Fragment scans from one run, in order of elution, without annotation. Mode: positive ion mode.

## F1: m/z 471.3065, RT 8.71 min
(125.1219,8%)
(135.1109,6%)
(157.1167,9%)
(169.0971,6%)
(190.8707,8%)
(191.1653,7%)
(398.2836,6%)
(410.3387,6%)
(469.3397,10%)
(471.3106,100%)

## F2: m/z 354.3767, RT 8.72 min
(166.1234,6%)
(183.1270,7%)
(222.0127,6%)
(222.0590,12%)
(284.3013,8%)
(297.0072,9%)
(298.2544,7%)
(331.3077,5%)
(352.3117,7%)
(354.3716,100%)

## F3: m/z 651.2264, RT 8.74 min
(99.0729,6%)
(117.0949,7%)
(131.0837,7%)
(133.0909,6%)
(179.1080,7%)
(207.1373,6%)
(211.0593,7%)
(337.1058,100%)
(338.1005,14%)
(649.4442,10%)

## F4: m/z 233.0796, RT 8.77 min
(98.0914,3%)
(233.0766,100%)

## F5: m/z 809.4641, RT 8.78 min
(243.0958,10%)
(279.1659,12%)
(321.0340,16%)
(337.1020,16%)
(470.2307,10%)
(481.2572,13%)
(509.3287,13%)
(607.3453,14%)
(807.4868,12%)
(809.4654,100%)

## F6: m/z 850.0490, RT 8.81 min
(117.0940,20%)
(157.1303,24%)
(177.1071,23%)
(216.1159,20%)
(413.1262,26%)
(423.2164,25%)
(505.3882,21%)
(543.9634,32%)
(807.9963,100%)
(808.9773,26%)

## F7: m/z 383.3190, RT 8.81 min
(119.0905,62%)
(159.1100,67%)
(171.1125,56%)
(185.1379,49%)
(193.1884,60%)
(221.1935,51%)
(271.2586,63%)
(338.3612,48%)
(365.3391,48%)
(381.3233,100%)

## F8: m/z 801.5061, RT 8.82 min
(263.0172,28%)
(281.0290,19%)
(309.0222,22%)
(355.0237,100%)
(356.0250,23%)
(411.0807,18%)
(541.2037,20%)
(541.2229,21%)
(597.2899,27%)
(727.4314,33%)

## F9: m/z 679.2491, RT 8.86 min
(337.0754,21%)
(337.0987,23%)
(345.2339,11%)
(365.1326,100%)
(366.1480,24%)
(439.2035,13%)
(551.3171,13%)
(663.3673,13%)
(663.4586,14%)
(677.4425,13%)

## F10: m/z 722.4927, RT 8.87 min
(327.0853,20%)
(383.1413,38%)
(439.1811,29%)
(439.2074,33%)
(495.2643,67%)
(496.2631,23%)
(551.3251,37%)
(607.3764,24%)
(663.4403,100%)
(664.4430,45%)

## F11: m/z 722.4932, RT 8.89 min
(327.0748,38%)
(383.1309,32%)
(439.2004,52%)
(495.2692,82%)
(551.3295,51%)
(552.3467,25%)
(607.3919,26%)
(663.4530,100%)
(664.4660,35%)
(685.4453,29%)

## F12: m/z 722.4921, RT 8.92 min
(383.1394,20%)
(439.1815,25%)
(495.2645,36%)
(551.3218,32%)
(552.3360,18%)
(607.3478,17%)
(607.3879,22%)
(663.4466,100%)
(664.4552,30%)
(685.4329,17%)

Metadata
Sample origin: Homo sapiens
Mass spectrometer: maXis
Study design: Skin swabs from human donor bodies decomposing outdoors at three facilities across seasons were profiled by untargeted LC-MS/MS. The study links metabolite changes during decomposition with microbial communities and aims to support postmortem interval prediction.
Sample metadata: treatment: decomposition of donor body outdoors; extract: 80% methanol; clinical group: deceased; material: skin swab; method: reverse phase C18, positive ESI, maXis II
Project: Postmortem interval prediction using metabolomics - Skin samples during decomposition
